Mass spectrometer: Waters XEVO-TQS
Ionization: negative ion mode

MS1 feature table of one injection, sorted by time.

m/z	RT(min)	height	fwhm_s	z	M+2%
434.949	6.76	3.9e6	22	-	-
146.425	6.80	8.4e6	37	-	-
434.693	6.80	6.6e6	20	-	-
136.115	6.80	5.2e6	18	-	-
435.077	6.80	4.7e6	24	-	-
135.603	6.80	4.2e6	16	-	-
176.907	6.80	4.2e6	65	-	-
304.333	6.80	4.0e6	16	-	-
435.141	6.80	3.9e6	18	-	-
159.361	6.80	3.9e6	55	-	-
176.779	6.80	3.7e6	41	-	-
135.539	6.80	3.5e6	16	-	-
136.179	6.80	3.4e6	20	-	-
135.987	6.80	3.4e6	14	-	-
159.297	6.80	3.3e6	24	-	-
175.562	6.80	3.0e6	22	-	-
135.731	6.80	2.9e6	33	-	-
147.386	6.80	2.4e6	22	-	-
147.322	6.83	4.8e6	35	-	-
175.754	6.83	4.3e6	24	-	-
175.690	6.83	3.6e6	22	-	-
176.715	6.83	3.3e6	24	-	-
183.439	6.83	2.0e6	16	-	-
434.629	6.87	4.3e6	18	-	-
434.437	6.87	3.9e6	14	-	-
113.317	6.87	2.6e6	18	-	-
136.307	6.90	7.0e6	29	-	-
245.872	6.90	5.0e6	22	-	-
245.936	6.90	4.9e6	37	-	-
245.808	6.90	4.8e6	24	-	-
245.488	6.90	4.3e6	14	-	-
246.128	6.90	4.2e6	35	-	-
135.667	6.90	3.8e6	31	-	-
246.192	6.90	3.1e6	22	-	-
248.306	6.90	2.7e6	27	-	-
246.000	6.93	4.4e6	16	-	-
133.297	6.93	3.5e6	45	-	-
177.035	6.93	3.1e6	29	-	-
353.507	6.97	1.1e7	12	-	-
352.931	6.97	1.1e7	16	-	-
353.315	6.97	1.0e7	12	-	-
353.251	6.97	9.2e6	12	-	-
353.443	6.97	8.4e6	10	-	-
175.498	6.97	3.8e6	24	-	-
225.189	6.97	3.7e6	55	-	-
230.953	6.97	3.2e6	16	-	-
190.739	6.97	2.0e6	27	-	-
146.489	7.00	1.0e7	35	-	-
245.744	7.00	4.0e6	35	-	-
230.568	7.00	3.7e6	14	-	-
176.843	7.04	3.4e6	55	-	-
250.162	7.04	3.2e6	37	-	-
177.163	7.04	2.4e6	18	-	-
133.233	7.07	8.6e6	86	-	-
245.616	7.07	4.0e6	24	-	-
246.256	7.07	3.2e6	14	-	-
177.099	7.07	3.1e6	35	-	-
136.371	7.10	7.7e6	82	-	-
234.859	7.10	4.9e6	16	-	-
134.258	7.10	4.4e6	65	-	-
230.248	7.10	2.0e6	12	-	-
136.691	7.14	1.1e7	82	-	-
158.272	7.14	5.7e6	69	-	-
132.273	7.14	4.6e6	65	-	-
327.448	7.14	2.4e6	20	-	-
176.587	7.17	3.2e6	47	-	-
176.971	7.17	3.2e6	31	-	-
176.459	7.17	2.6e6	37	-	-
253.300	7.17	2.1e6	22	-	-
232.425	7.21	7.4e6	18	-	-
226.278	7.21	3.8e6	51	-	-
61.507	7.24	3.0e6	20	-	-
283.139	7.24	2.5e6	14	-	-
256.117	7.27	2.7e6	27	-	-
228.967	7.31	2.6e6	16	-	-
297.674	7.31	2.3e6	10	-	-
278.465	7.38	3.1e6	24	-	-
232.681	7.41	8.7e6	59	-	-
230.504	7.41	5.3e6	45	-	-
155.262	7.41	3.9e6	47	-	-
160.193	7.41	3.8e6	43	-	-
232.489	7.44	7.0e6	49	-	-
234.731	7.44	7.0e6	51	-	-
279.041	7.44	6.6e6	39	-	-
234.410	7.44	5.4e6	43	-	-
230.760	7.44	4.8e6	29	-	-
256.053	7.44	4.5e6	24	-	-
234.346	7.44	4.4e6	59	-	-
253.556	7.44	4.3e6	45	-	-
278.721	7.44	4.1e6	24	-	-
236.780	7.44	3.3e6	27	-	-
234.218	7.44	2.7e6	29	-	-
249.266	7.44	2.4e6	18	-	-
234.666	7.48	6.4e6	51	-	-
234.602	7.48	6.2e6	67	-	-
234.987	7.48	6.0e6	53	-	-
230.632	7.48	5.8e6	27	-	-
176.971	7.48	3.7e6	14	-	-
236.651	7.48	3.4e6	20	-	-
257.718	7.48	3.1e6	12	-	-
